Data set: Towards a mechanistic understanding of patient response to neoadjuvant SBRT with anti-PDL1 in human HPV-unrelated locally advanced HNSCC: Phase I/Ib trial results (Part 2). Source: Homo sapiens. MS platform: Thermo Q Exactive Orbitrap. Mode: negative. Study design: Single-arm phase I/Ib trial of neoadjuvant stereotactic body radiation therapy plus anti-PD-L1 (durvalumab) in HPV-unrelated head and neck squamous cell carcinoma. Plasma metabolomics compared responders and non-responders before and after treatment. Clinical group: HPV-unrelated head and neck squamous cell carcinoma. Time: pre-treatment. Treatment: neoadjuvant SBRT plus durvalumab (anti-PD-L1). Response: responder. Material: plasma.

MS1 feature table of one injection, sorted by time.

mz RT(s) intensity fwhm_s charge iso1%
122.071 153 1.5e4 5 - -
476.278 153 4.5e4 4 - -
253.809 153 1.3e4 4 - -
198.065 154 1.6e4 9 - -
843.595 155 1.7e4 4 - -
268.095 155 1.6e4 3 - -
198.029 156 1.3e4 3 - -
182.035 158 1.7e4 5 - -
174.005 158 1.7e4 7 - -
131.060 158 1.4e4 4 - -
209.046 158 1.5e4 7 - -
127.015 158 1.5e4 7 - -
136.998 158 1.4e4 8 - -
241.217 158 1.5e4 5 - -
195.054 158 1.4e4 3 - -
186.053 158 1.2e4 6 - -
114.008 159 6.1e4 7 - -
109.027 159 2.0e4 7 - -
166.025 159 1.9e4 2 - -
192.052 159 1.8e4 8 - -
224.032 159 1.8e4 8 - -
125.054 159 1.7e4 15 - -
179.020 159 1.7e4 5 - -
260.069 159 1.7e4 12 - -
247.073 159 1.6e4 7 - -
828.576 159 1.6e4 7 - -
196.038 159 1.6e4 11 - -
366.268 159 1.5e4 5 - -
261.064 159 1.5e4 7 - -
139.050 159 1.4e4 18 - -
179.023 159 1.4e4 7 - -
132.043 159 1.4e4 6 - -
174.053 159 1.4e4 5 - -
255.063 159 1.3e4 7 - -
96.031 159 2.0e4 14 - -
168.019 159 1.8e4 4 - -
211.049 159 1.7e4 13 - -
188.045 159 1.6e4 17 - -
253.048 159 1.4e4 4 - -
268.059 159 1.4e4 2 - -
197.065 159 1.4e4 7 - -
217.047 159 1.4e4 7 - -
131.024 159 1.4e4 7 - -
232.037 159 1.3e4 7 - -
557.497 160 5.2e4 2 - -
213.041 160 1.5e4 8 - -
141.016 161 1.7e4 2 - -
443.242 161 1.6e4 2 - -
265.148 161 1.5e4 13 - -
284.267 161 1.4e4 5 - -
166.061 161 1.2e4 4 - -
178.049 161 1.1e4 3 - -
583.513 162 9.0e4 2 - -
256.236 162 1.3e4 3 - -
826.561 162 1.2e4 4 - -
377.300 163 1.9e4 5 - -
174.049 163 1.6e4 7 - -
127.015 163 1.3e4 4 - -
111.055 163 1.1e4 3 - -
115.050 164 1.4e4 9 - -
110.043 165 1.4e4 4 - -
226.061 165 1.2e4 3 - -
122.071 165 1.1e4 3 - -
217.047 165 1.1e4 4 - -
199.081 165 1.1e4 3 - -
198.029 165 1.0e4 3 - -
164.082 165 2.0e4 17 - -
520.393 165 1.8e4 10 - -
443.242 165 1.8e4 5 - -
134.893 166 1.6e5 3 - -
170.071 166 1.4e4 4 - -
375.221 166 1.3e5 2 - -
325.238 166 1.1e5 2 1 21
315.209 166 5.7e4 2 - -
398.281 166 2.0e4 2 - -
275.080 166 1.2e4 2 - -
445.332 167 1.2e5 2 1 37
329.248 167 7.8e4 2 - -
136.890 167 5.3e4 5 - -
135.944 167 1.4e4 6 - -
202.109 167 1.1e4 4 - -
141.016 168 1.4e4 3 - -
803.564 168 2.8e4 7 - -
828.576 168 1.7e4 7 - -
255.100 168 1.6e4 8 - -
449.294 168 1.6e4 10 - -
377.301 168 1.5e4 3 - -
841.579 168 1.3e4 3 - -
230.104 168 1.3e4 5 - -
112.985 168 1.1e4 6 - -
816.576 168 7.7e4 5 1 52
818.590 168 3.7e4 5 - -
844.607 168 3.7e4 4 1 42
842.591 168 3.1e4 4 1 47
761.582 168 3.0e4 6 1 48
861.550 168 2.6e4 7 - -
804.575 168 2.4e4 27 - -
215.104 168 2.0e4 16 - -
179.020 168 2.0e4 7 - -
792.532 168 1.9e4 6 - -
109.027 168 1.8e4 6 - -
139.014 168 1.6e4 6 - -
377.290 168 1.6e4 9 - -
187.098 168 1.4e4 3 - -
254.116 168 1.2e4 6 - -
170.071 168 1.2e4 6 - -
226.109 168 1.1e4 5 - -
868.607 169 1.7e4 7 - -
850.560 170 1.2e4 3 - -
122.071 170 1.3e4 5 - -
305.248 171 1.4e5 2 1 21
114.008 171 6.4e4 8 - -
185.010 171 1.5e4 3 - -
224.032 171 1.5e4 4 - -
186.030 171 1.5e4 4 - -
126.008 171 1.4e4 5 - -
196.038 171 1.3e4 3 - -
284.267 172 1.9e4 7 - -
214.109 172 1.5e4 4 - -
124.027 174 1.2e4 2 - -
109.027 174 2.4e4 3 - -
110.023 174 2.3e4 3 - -
255.100 174 1.8e4 5 - -
155.001 175 2.9e4 19 - -
247.073 175 2.2e4 2 - -
213.041 175 2.0e4 7 - -
236.057 175 1.7e4 8 - -
211.049 175 1.7e4 11 - -
253.048 175 1.7e4 3 - -
174.049 175 2.1e4 3 - -
452.278 175 1.9e4 6 - -
221.121 175 1.8e4 9 - -
164.057 175 1.6e4 8 - -
114.008 176 8.6e4 3 - -
157.027 176 2.6e4 10 - -
127.016 176 2.5e4 3 - -
162.017 176 2.2e4 23 - -
235.037 176 2.0e4 13 - -
218.068 176 2.0e4 12 - -
188.033 176 1.9e4 10 - -
232.037 176 1.9e4 10 - -
148.070 176 1.7e4 17 - -
226.061 176 1.5e4 4 - -
537.415 176 6.5e4 2 - -
826.560 176 2.5e4 7 - -
178.036 176 1.6e4 4 - -
203.044 177 1.7e4 3 - -
325.184 177 2.2e4 5 - -
331.264 178 1.7e5 2 - -
114.008 178 1.2e5 2 - -
88.005 178 2.9e4 4 - -
124.027 178 2.2e4 4 - -
249.064 178 2.2e4 9 - -
114.018 178 2.2e4 5 - -
175.049 178 2.1e4 2 - -
172.034 178 1.8e4 4 - -
110.023 178 1.5e4 4 - -
186.053 178 1.5e4 3 - -
158.911 179 2.0e4 3 - -
103.029 179 2.0e4 5 - -
467.374 179 5.0e4 3 - -
110.043 179 1.8e4 4 - -
87.007 179 1.3e4 3 - -
114.008 180 7.8e4 2 - -
157.122 180 1.6e4 2 - -
174.005 180 1.9e4 4 - -
830.591 180 1.7e4 5 - -
139.014 180 1.7e4 6 - -
187.098 180 1.4e4 3 - -
276.100 180 1.4e4 2 - -
91.005 181 2.5e4 7 - -
141.030 181 2.5e4 9 - -
253.809 181 2.3e4 8 - -
139.050 181 1.7e4 6 - -
90.016 181 1.7e4 3 - -
154.027 182 1.1e5 6 - -
311.296 182 7.9e4 3 - -
204.088 182 3.7e4 6 - -
143.018 182 3.4e4 3 - -
181.039 182 2.9e4 9 - -
224.032 182 2.8e4 7 - -
261.064 182 2.8e4 9 - -
243.100 182 2.8e4 11 - -
520.393 182 2.6e4 5 - -
196.038 182 2.5e4 8 - -
173.029 182 2.2e4 2 - -
265.096 182 1.9e4 3 - -
203.068 182 1.8e4 7 - -
275.080 182 3.1e4 8 - -
228.064 182 2.7e4 2 - -
182.034 182 2.6e4 19 - -
168.019 182 2.5e4 8 - -
193.039 182 2.5e4 10 - -
173.070 182 2.4e4 3 - -
116.011 182 1.8e4 2 - -
278.080 182 1.8e4 2 - -
192.052 183 2.3e4 16 - -
126.008 183 2.1e4 4 - -
106.027 183 4.5e4 12 - -
152.009 183 2.5e4 12 - -
365.264 184 1.3e5 7 - -
533.406 184 1.2e5 3 1 32
283.264 184 9.4e4 7 - -
519.390 184 6.1e4 5 - -
367.261 184 4.6e4 24 - -
467.374 184 3.7e4 3 - -
826.561 184 3.0e4 4 - -
221.121 184 2.7e4 6 - -
151.061 184 2.6e4 13 - -
160.910 184 2.4e4 7 - -
191.093 184 2.0e4 21 - -
134.893 184 1.8e5 2 - -
150.066 184 1.1e5 63 - -
136.890 184 6.1e4 3 - -
509.361 184 4.8e4 6 - -
311.169 184 4.2e4 7 - -
840.576 184 3.4e4 12 - -
278.116 184 2.6e4 5 - -
214.109 184 2.4e4 6 - -
291.111 184 2.3e4 4 - -
230.104 184 2.0e4 2 - -
268.095 184 2.0e4 2 - -
199.081 184 1.9e4 6 - -
417.340 185 4.7e4 3 - -
133.998 185 1.9e5 5 - -
162.041 185 1.9e5 4 - -
123.019 185 1.8e5 5 - -
180.031 185 1.8e5 39 - -
82.016 185 1.7e5 35 - -
185.046 185 1.7e5 47 - -
146.022 185 1.7e5 39 - -
105.032 185 1.7e5 39 - -
190.036 185 1.6e5 39 - -
160.062 185 1.6e5 47 - -
131.011 185 1.6e5 9 - -
111.019 185 1.6e5 5 - -
154.027 185 1.6e5 6 - -
151.025 185 1.5e5 5 - -
586.531 185 1.5e5 3 1 21
114.008 185 1.5e5 3 - -
148.014 185 1.4e5 39 - -
79.016 185 1.4e5 26 - -
161.009 185 1.3e5 39 - -
149.009 185 1.3e5 26 - -
104.011 185 1.2e5 2 - -
91.012 185 1.2e5 26 - -
177.041 185 1.1e5 43 - -
189.041 185 1.1e5 46 - -
162.030 185 1.1e5 47 - -
160.014 185 1.1e5 43 - -
98.035 185 1.0e5 5 - -
106.016 185 1.0e5 5 - -
109.998 185 9.9e4 2 - -
96.019 185 9.8e4 3 - -
133.027 185 9.3e4 39 - -
172.038 185 9.1e4 2 - -
145.027 185 8.8e4 2 - -
115.014 185 8.6e4 4 - -
100.014 185 8.5e4 2 - -
170.010 185 8.5e4 39 - -
123.006 185 8.4e4 5 - -
201.052 185 8.3e4 46 - -
105.008 185 7.9e4 2 - -
216.052 185 7.6e4 39 - -
77.013 185 7.4e4 5 - -
187.049 185 7.3e4 39 - -
94.011 185 7.1e4 4 - -
139.025 185 7.1e4 2 - -
187.025 185 7.1e4 44 - -
168.043 185 6.8e4 2 - -
99.990 185 6.7e4 1 - -
105.019 185 6.2e4 4 - -
165.004 185 6.0e4 4 - -
148.001 185 5.9e4 2 - -
126.030 185 5.8e4 5 - -
167.020 185 5.4e4 2 - -
124.998 185 5.2e4 2 - -
173.010 185 5.2e4 2 - -
197.034 185 4.8e4 44 - -
137.009 185 4.6e4 1 - -
109.014 185 4.5e4 8 - -
140.009 185 4.5e4 4 - -
189.028 185 4.2e4 33 - -
150.017 185 4.2e4 8 - -
374.281 185 4.1e4 2 - -
241.047 185 4.0e4 2 - -
112.998 185 3.9e4 47 - -
109.027 185 3.7e4 37 - -
189.052 185 3.7e4 43 - -
187.081 185 3.6e4 51 - -
227.032 185 3.5e4 7 - -
143.048 185 3.4e4 47 - -
185.010 185 3.4e4 46 - -
179.020 185 3.2e4 3 - -
72.992 185 3.1e4 26 - -
88.005 185 3.1e4 4 - -
157.027 185 3.1e4 10 - -
141.029 185 3.1e4 11 - -
213.041 185 3.1e4 13 - -
162.017 185 3.0e4 20 - -
218.068 185 3.0e4 8 - -
203.068 185 2.9e4 7 - -
151.014 185 2.8e4 3 - -
198.065 185 2.7e4 9 - -
150.049 185 2.7e4 3 - -
139.014 185 2.7e4 3 - -
127.015 185 2.6e4 9 - -
265.148 185 2.5e4 7 - -
137.046 186 9.0e4 39 - -
190.073 186 6.1e4 46 - -
156.007 186 5.2e4 39 - -
85.003 186 4.6e4 11 - -
187.045 186 3.9e4 43 - -
231.063 186 3.7e4 39 - -
217.047 186 3.5e4 5 - -
178.036 186 2.5e4 6 - -
537.488 187 6.1e4 2 - -
377.236 187 1.5e5 3 1 22
317.225 187 1.2e5 2 - -
198.061 187 2.1e4 3 - -
327.254 188 1.7e5 2 1 27
175.025 188 1.7e5 46 - -
158.010 188 1.7e5 46 - -
199.037 188 1.5e5 43 - -
227.068 188 1.4e5 45 - -
202.036 188 1.2e5 39 - -
223.037 188 9.6e4 44 - -
171.050 188 8.7e4 40 - -
142.023 188 8.7e4 41 - -
229.047 188 8.2e4 37 - -
187.036 188 7.8e4 43 - -
238.048 188 7.3e4 43 - -
160.033 188 7.1e4 2 - -
215.032 188 6.6e4 44 - -
200.021 188 6.3e4 44 - -
184.050 188 5.4e4 39 - -
199.049 188 4.8e4 39 - -
198.053 188 4.8e4 39 - -
197.021 188 4.7e4 39 - -
220.037 188 4.4e4 39 - -
192.052 188 4.2e4 14 - -
174.017 188 3.9e4 17 - -
166.025 188 3.5e4 6 - -
319.222 188 3.5e4 2 - -
247.048 188 3.4e4 3 - -
212.021 188 3.0e4 4 - -
198.029 188 2.9e4 16 - -
255.064 188 2.5e4 15 - -
278.116 188 2.5e4 4 - -
181.015 188 2.4e4 7 - -
156.043 188 6.9e4 40 - -
171.054 188 6.5e4 39 - -
188.020 188 6.0e4 11 - -
182.010 188 5.3e4 37 - -
254.079 188 4.5e4 23 - -
211.062 188 4.0e4 4 - -
127.016 188 3.7e4 13 - -
164.057 188 2.7e4 31 - -
189.060 188 2.5e4 4 - -
179.035 188 5.9e4 37 - -
235.037 188 3.4e4 43 - -
145.022 188 3.2e4 51 - -
261.064 188 2.8e4 10 - -
174.005 188 2.7e4 6 - -
236.032 188 2.3e4 4 - -
170.071 189 2.3e4 8 - -
122.022 190 2.3e4 4 - -
186.053 190 2.0e4 4 - -
602.346 190 3.2e4 5 - -
172.070 191 4.4e4 13 - -
106.027 191 4.1e4 5 - -
122.054 191 2.4e4 9 - -
191.093 191 1.8e4 2 - -
215.104 191 2.8e4 10 - -
120.032 191 2.2e4 10 - -
140.012 192 5.3e4 28 - -
243.063 192 4.2e4 44 - -
391.316 192 3.5e4 10 - -
157.027 192 3.2e4 9 - -
265.148 192 2.4e4 5 - -
291.075 192 2.4e4 4 - -
239.032 192 2.3e4 3 - -
255.100 192 2.2e4 5 - -
214.109 192 2.1e4 5 - -
250.084 192 7.8e4 37 - -
247.073 192 3.3e4 37 - -
211.049 192 3.0e4 27 - -
149.082 192 2.9e4 26 - -
209.046 192 2.7e4 22 - -
238.073 192 2.6e4 4 - -
291.111 192 2.1e4 5 - -
178.049 192 3.0e4 28 - -
188.033 192 2.4e4 8 - -
91.005 192 2.4e4 13 - -
158.054 193 8.8e4 47 - -
186.030 193 2.7e4 12 - -
199.081 193 2.7e4 6 - -
168.056 193 1.9e4 3 - -
224.032 193 3.5e4 39 - -
840.576 193 2.9e4 5 - -
